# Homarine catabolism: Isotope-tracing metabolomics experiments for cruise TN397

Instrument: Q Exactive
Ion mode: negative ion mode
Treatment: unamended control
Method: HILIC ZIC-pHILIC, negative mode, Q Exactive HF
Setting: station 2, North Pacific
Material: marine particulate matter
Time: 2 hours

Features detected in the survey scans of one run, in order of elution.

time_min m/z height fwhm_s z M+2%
11.07 154.061 1.9e5 15 - -
11.07 76.987 1.8e5 10 - -
11.07 146.035 1.2e5 33 - -
11.07 165.077 7.5e4 22 - -
11.07 201.078 6.5e4 32 - -
11.07 203.093 5.8e4 17 - -
11.07 74.961 4.3e4 12 - -
11.07 103.039 3.7e4 10 - -
11.08 95.975 2.3e5 18 - -
11.08 171.138 6.7e4 9 - -
11.08 191.093 5.9e4 31 - -
11.08 112.039 5.8e4 25 - -
11.08 178.062 5.7e4 26 - -
11.08 288.120 5.1e4 8 - -
11.08 135.044 4.8e4 10 - -
11.08 79.029 4.8e4 11 - -
11.08 158.035 4.4e4 14 - -
11.08 156.943 4.2e4 14 - -
11.11 164.082 7.1e4 29 - -
11.11 143.035 6.5e4 10 - -
11.11 167.057 6.4e4 20 - -
11.11 84.027 6.4e4 30 - -
11.11 232.925 6.0e4 19 - -
11.11 146.054 5.9e4 13 - -
11.11 193.073 5.7e4 18 - -
11.11 94.040 5.1e4 24 - -
11.13 101.060 1.8e5 26 - -
11.13 148.961 8.2e4 22 - -
11.13 134.981 5.3e4 15 - -
11.13 239.106 3.9e4 8 - -
11.14 321.050 2.0e5 10 - -
11.14 101.023 1.7e5 45 - -
11.14 132.983 1.6e5 22 - -
11.14 165.040 9.7e4 16 - -
11.14 174.954 6.4e4 17 - -
11.14 115.050 4.5e4 10 - -
11.16 72.992 1.2e5 36 - -
11.16 140.965 7.2e4 23 - -
11.16 212.937 4.3e4 10 - -
11.17 150.030 5.5e4 29 - -
11.19 85.028 3.6e5 13 - -
11.19 61.115 1.9e5 16 - -
11.19 145.013 7.2e4 8 - -
11.22 61.036 1.1e5 19 - -
11.22 191.056 9.0e4 17 - -
11.22 286.107 6.1e4 14 - -
11.22 188.057 5.6e4 25 - -
11.22 179.057 5.3e4 11 - -
11.24 312.130 2.9e5 10 - -
11.25 138.030 8.8e4 11 - -
11.25 137.046 6.4e4 29 - -
11.25 193.014 4.4e4 8 - -
11.25 115.029 3.8e4 6 - -
11.27 178.036 1.3e5 11 - -
11.27 129.091 1.3e5 152 - -
11.27 61.043 4.5e4 9 - -
11.28 68.024 1.1e5 20 - -
11.28 143.070 5.3e4 28 - -
11.28 115.014 3.8e4 27 - -
11.30 93.000 4.1e4 7 - -
11.30 108.936 4.0e4 9 - -
11.31 87.044 2.8e5 41 - -
11.31 280.104 2.0e5 10 - -
11.31 289.042 1.1e5 10 - -
11.31 112.014 8.1e4 30 - -
11.31 128.009 6.3e4 23 - -
11.31 135.970 6.1e4 25 - -
11.31 91.039 4.8e4 31 - -
11.31 96.019 4.7e4 7 - -
11.31 212.132 4.2e4 15 - -
11.33 112.998 1.9e5 37 - -
11.33 289.054 1.0e5 13 - -
11.33 100.003 7.9e4 24 - -
11.33 228.070 7.9e4 7 - -
11.33 237.061 7.4e4 13 - -
11.33 61.006 7.0e4 12 - -
11.33 226.886 4.1e4 7 - -
11.33 283.637 3.9e4 23 - -
11.34 61.115 2.4e5 16 - -
11.34 535.152 2.3e5 6 - -
11.34 210.059 1.6e5 25 - -
11.34 441.038 1.5e5 7 - -
11.34 141.001 9.7e4 20 - -
11.34 212.018 4.2e4 21 - -
11.34 99.044 3.9e4 16 - -
11.36 195.051 2.8e5 10 - -
11.36 101.060 2.3e5 76 - -
11.36 214.081 1.2e5 30 - -
11.37 88.039 4.4e5 10 - -
11.37 82.960 8.5e4 29 - -
11.39 131.045 3.7e5 5 - -
11.39 287.125 1.1e5 9 - -
11.39 93.020 1.0e5 17 - -
11.40 127.050 1.4e5 13 - -
11.40 156.056 4.6e4 13 - -
11.40 117.045 4.1e4 7 - -
11.42 61.001 3.8e5 9 - -
11.42 331.115 3.7e5 11 - -
11.42 185.041 5.8e4 9 - -
11.42 84.044 4.3e4 6 - -
11.43 173.045 3.1e5 10 - -
11.43 115.039 2.3e5 20 - -
11.43 61.036 9.0e4 22 - -
11.43 118.050 7.3e4 10 - -
11.43 91.039 5.9e4 7 - -
11.45 122.035 4.3e5 8 - -
11.45 86.024 4.1e5 39 - -
11.45 65.997 3.2e5 5 - -
11.45 99.019 2.7e5 83 - -
11.45 69.008 2.0e5 17 - -
11.45 113.035 1.7e5 13 - -
11.45 108.056 1.6e5 5 - -
11.45 134.071 1.4e5 7 - -
11.45 94.004 1.0e5 9 - -
11.45 98.035 9.2e4 9 - -
11.45 119.035 5.3e4 7 - -
11.45 167.043 4.2e4 8 - -
11.45 169.051 3.9e4 9 - -
11.45 85.003 3.9e4 5 - -
11.46 123.055 4.1e5 49 - -
11.46 111.055 3.7e5 35 - -
11.46 95.024 3.5e5 29 - -
11.46 76.987 3.4e5 4 - -
11.46 159.067 2.9e5 5 - -
11.46 138.066 2.9e5 5 - -
11.46 97.040 2.7e5 48 - -
11.46 98.024 2.1e5 87 - -
11.46 108.019 2.1e5 5 - -
11.46 84.019 1.6e5 5 - -
11.46 94.029 1.2e5 6 - -
11.46 152.046 1.1e5 16 - -
11.46 96.008 1.1e5 40 - -
11.46 104.024 8.7e4 23 - -
11.46 112.039 6.3e4 25 - -
11.46 151.062 6.0e4 14 - -
11.46 157.011 5.9e4 32 - -
11.46 115.029 5.6e4 5 - -
11.46 94.040 5.5e4 17 - -
11.46 174.078 5.3e4 6 - -
11.46 113.023 5.1e4 32 - -
11.46 146.054 4.9e4 7 - -
11.46 219.051 4.1e4 6 - -
11.48 243.099 2.0e5 11 - -
11.48 126.030 5.0e4 8 - -
11.48 176.057 4.8e4 6 - -
11.50 215.033 6.8e4 36 - -
11.51 138.032 1.5e5 7 - -
11.51 213.074 1.3e5 7 - -
11.51 129.055 9.1e4 36 - -
11.51 228.070 5.3e4 15 - -
11.51 169.098 3.8e4 9 - -
11.54 132.983 1.7e5 21 - -
11.54 61.027 9.1e4 17 - -
11.56 61.115 2.4e5 8 - -
11.56 78.958 5.9e4 7 - -
11.56 96.019 4.4e4 15 - -
11.56 80.011 4.1e4 11 - -
11.57 133.984 5.1e4 11 - -
11.57 230.105 5.0e4 13 - -
11.59 197.022 1.5e5 10 - -
11.59 215.074 1.5e5 33 - -
11.59 148.961 8.5e4 22 - -
11.59 129.030 6.8e4 28 - -
11.59 226.049 5.0e4 8 - -
11.60 61.002 3.8e5 5 - -
11.60 157.051 3.4e5 30 - -
11.60 172.062 1.7e5 18 - -
11.60 256.096 1.3e5 11 - -
11.60 119.024 1.2e5 19 - -
11.60 198.078 1.2e5 39 - -
11.60 161.083 9.7e4 52 - -
11.60 174.078 9.3e4 13 - -
11.60 130.061 7.6e4 9 - -
11.60 242.080 6.5e4 10 - -
11.60 200.094 6.4e4 34 - -
11.60 204.089 6.3e4 38 - -
11.60 61.043 6.1e4 27 - -
11.60 93.045 6.1e4 16 - -
11.60 99.044 5.5e4 12 - -
11.60 199.073 5.4e4 10 - -
11.60 115.014 5.3e4 14 - -
11.60 143.070 4.9e4 10 - -
11.60 143.035 4.2e4 26 - -
11.62 163.062 4.3e5 29 - -
11.62 81.045 4.2e5 97 - -
11.62 110.035 3.5e5 39 - -
11.62 107.024 3.3e5 39 - -
11.62 175.062 2.6e5 15 - -
11.62 177.078 1.9e5 15 - -
11.62 67.029 1.9e5 8 - -
11.62 114.019 1.8e5 52 - -
11.62 116.024 1.7e5 26 - -
11.62 111.019 1.6e5 43 - -
11.62 135.055 1.3e5 15 - -
11.62 161.045 1.2e5 64 - -
11.62 292.072 9.7e4 11 - -
11.62 235.954 8.9e4 30 - -
11.62 61.027 8.5e4 9 - -
11.62 166.061 8.3e4 37 - -
11.62 84.027 8.1e4 35 - -
11.62 196.062 6.2e4 5 - -
11.62 205.072 6.1e4 22 - -
11.62 174.961 5.9e4 16 - -
11.62 119.048 4.4e4 12 - -
11.63 104.034 4.3e5 4 - -
11.63 92.049 1.4e5 44 - -
11.63 100.039 1.0e5 55 - -
11.63 73.016 8.8e4 78 - -
11.63 152.970 8.6e4 20 - -
11.63 95.060 7.1e4 39 - -
11.63 117.091 6.3e4 75 - -
11.63 137.046 6.2e4 14 - -
11.63 100.003 6.1e4 29 - -
11.65 155.946 9.1e4 15 - -
11.65 237.124 8.8e4 79 - -
11.65 211.074 5.6e4 10 - -
11.66 61.115 2.4e5 22 - -
11.66 125.035 1.6e5 35 - -
11.66 160.051 1.4e5 35 - -
11.66 146.035 1.2e5 14 - -
11.66 214.079 9.8e4 18 - -
11.66 140.046 9.0e4 26 - -
11.66 123.019 8.7e4 50 - -
11.66 170.996 8.2e4 65 - -
11.66 142.040 7.7e4 25 - -
11.66 91.039 6.4e4 7 - -
11.66 117.045 6.2e4 19 - -
11.66 193.073 5.2e4 14 - -
11.66 239.106 4.3e4 5 - -
11.68 122.035 3.6e5 29 - -
11.68 171.067 3.1e5 29 - -
11.68 150.066 3.0e5 29 - -
11.68 149.046 1.8e5 31 - -
11.68 189.078 1.6e5 17 - -
11.68 173.083 1.4e5 16 - -
11.68 137.035 1.3e5 32 - -
11.68 164.046 1.0e5 26 - -
11.68 162.078 9.0e4 14 - -
11.68 183.067 7.9e4 8 - -
11.68 138.019 7.3e4 47 - -
11.68 126.030 6.9e4 6 - -
11.68 174.067 6.9e4 15 - -
11.68 78.966 6.8e4 25 - -
11.68 144.014 6.4e4 11 - -
11.69 310.902 1.6e5 13 - -
11.69 120.019 9.5e4 25 - -
11.69 146.054 5.8e4 16 - -
11.69 169.098 4.7e4 8 - -
11.71 232.925 3.5e5 14 - -
11.71 173.957 3.4e5 19 - -
11.71 134.960 2.1e5 24 - -
11.71 194.905 2.1e5 35 - -
11.71 286.912 2.0e5 12 - -
11.71 278.001 1.3e5 8 - -
11.71 283.264 1.1e5 75 - -
11.71 115.050 5.6e4 6 - -
11.71 212.937 4.6e4 16 - -
11.71 119.035 4.4e4 8 - -
11.72 210.931 3.9e5 16 - -
11.72 96.984 1.7e5 25 - -
11.72 72.008 1.1e5 30 - -
11.72 288.909 1.0e5 9 - -
11.72 292.892 8.8e4 10 - -
11.72 77.968 8.8e4 34 - -
11.72 209.934 7.9e4 21 - -
11.72 61.037 6.4e4 10 - -
11.72 233.924 5.7e4 17 - -
11.74 124.051 3.2e5 51 - -
11.74 116.927 3.1e5 65 - -
11.74 162.067 2.0e5 35 - -
11.74 174.954 1.8e5 21 - -
11.74 96.056 1.7e5 36 - -
11.74 190.073 1.3e5 26 - -
11.74 150.030 1.1e5 6 - -
11.74 139.050 8.9e4 20 - -
11.74 201.078 8.7e4 25 - -
11.74 167.057 5.6e4 34 - -
11.74 176.082 5.2e4 5 - -
11.74 229.084 5.1e4 9 - -
11.75 118.040 3.6e5 29 - -
11.75 144.056 1.8e5 23 - -
11.75 110.043 1.0e5 25 - -
11.75 119.060 8.7e4 53 - -
11.75 210.078 7.3e4 50 - -
11.75 130.956 6.5e4 17 - -
11.75 283.637 4.1e4 13 - -
11.77 156.943 6.5e4 20 - -
11.78 214.048 3.9e5 12 - -
11.78 136.957 4.0e4 7 - -
11.82 346.056 3.2e5 19 - -
11.82 157.123 1.5e5 192 - -
11.82 61.027 9.2e4 11 - -
11.83 203.093 6.2e4 25 - -
11.83 134.981 6.1e4 27 - -
11.83 150.937 5.2e4 17 - -
11.83 259.041 5.1e4 6 - -
11.85 113.023 4.3e4 12 - -
11.85 99.969 4.2e4 27 - -
11.86 213.074 9.6e4 7 - -
11.86 217.083 5.5e4 15 - -
11.86 347.060 4.7e4 6 - -
11.88 255.233 1.7e5 126 - -
11.88 228.089 6.5e4 22 - -
11.88 164.071 6.3e4 17 - -
11.88 126.030 4.6e4 5 - -
11.88 115.050 4.1e4 4 - -
11.89 199.170 4.1e4 10 - -
11.91 188.056 3.1e5 13 - -
11.91 93.008 2.8e5 18 - -
11.91 76.003 1.6e5 16 - -
11.91 133.040 1.2e5 59 - -
11.91 187.062 1.2e5 22 - -
11.91 92.032 8.1e4 16 - -
11.91 178.062 6.6e4 42 - -
11.91 148.062 5.2e4 23 - -
11.92 130.040 4.3e5 28 - -
11.92 90.009 3.2e5 9 - -
11.92 89.013 1.5e5 5 - -
11.92 115.029 7.7e4 7 - -
11.92 156.056 6.4e4 22 - -
11.92 174.078 6.0e4 11 - -
11.92 158.072 5.2e4 22 - -
11.94 147.029 8.6e4 33 - -
11.94 165.040 4.6e4 8 - -
11.94 80.011 4.2e4 13 - -
11.97 61.003 1.7e5 7 - -
11.97 159.030 5.5e4 28 - -
11.99 164.082 6.6e4 41 - -
11.99 115.006 4.7e4 7 - -
11.99 155.035 4.1e4 7 - -
12.00 129.018 7.9e4 25 - -
12.00 228.070 6.7e4 22 - -
12.00 226.018 5.7e4 17 - -
12.00 132.993 4.0e4 6 - -
12.00 99.008 4.0e4 5 - -
12.02 91.021 2.6e5 157 - -
12.02 200.057 7.7e4 18 - -
12.03 320.011 2.6e5 14 - -
12.03 147.042 8.5e4 16 - -
12.03 61.007 4.7e4 5 - -
12.05 293.099 5.9e4 9 - -
12.05 123.968 4.6e4 9 - -
12.06 61.036 7.3e4 10 - -
12.06 151.051 5.2e4 6 - -
12.06 103.039 4.3e4 22 - -
12.06 203.992 3.9e4 8 - -
12.08 315.069 2.7e5 14 1 -
12.08 202.003 1.3e5 18 - -
12.08 213.074 1.0e5 6 - -
12.08 135.970 6.2e4 41 - -
12.09 315.081 1.2e5 12 - -
12.09 331.046 6.2e4 13 - -
12.11 272.054 7.9e4 15 - -
12.11 99.044 3.8e4 8 - -
12.12 168.027 2.2e5 17 - -
12.12 194.996 1.5e5 10 - -
12.12 61.004 9.1e4 16 - -
12.12 95.060 5.6e4 26 - -
12.14 488.162 8.4e4 10 - -
12.14 120.019 8.1e4 11 - -
12.14 107.037 7.3e4 33 - -
12.14 98.973 5.8e4 47 - -
12.14 115.006 4.8e4 8 - -
12.15 341.109 2.5e5 12 - -
12.15 186.078 2.2e5 13 - -
12.15 181.014 1.6e5 14 - -
12.15 91.039 7.9e4 24 - -
12.15 110.024 7.8e4 46 - -
12.15 142.040 7.0e4 31 - -
12.15 205.073 6.1e4 9 - -
12.15 115.050 4.2e4 16 - -
12.17 184.062 9.7e4 10 - -
12.17 157.011 6.1e4 24 - -
12.17 158.072 6.0e4 12 - -
12.17 155.035 5.6e4 9 - -
12.18 217.083 8.0e4 17 - -
12.20 78.918 4.3e5 4 - -
12.20 108.019 3.9e5 7 - -
12.20 147.067 3.5e5 12 - -
12.20 96.959 3.0e5 4 - -
12.20 84.019 2.5e5 4 - -
12.20 134.894 2.0e5 4 - -
12.20 202.073 1.9e5 8 - -
12.20 135.067 1.5e5 16 - -
12.20 216.089 1.2e5 26 - -
12.20 94.040 1.1e5 5 - -
12.20 191.093 1.0e5 8 - -
12.20 200.094 9.2e4 7 - -
12.20 225.089 9.0e4 21 - -
12.20 193.073 8.7e4 12 - -
12.20 174.078 8.7e4 10 - -
12.20 94.004 7.6e4 11 - -
12.20 154.061 6.4e4 20 - -
12.20 137.046 6.2e4 6 - -
12.20 162.078 6.2e4 7 - -
12.20 126.030 5.1e4 22 - -
12.20 239.106 4.8e4 17 - -
12.20 151.051 4.4e4 7 - -
12.22 61.036 7.6e4 13 - -
12.23 61.027 9.3e4 6 - -
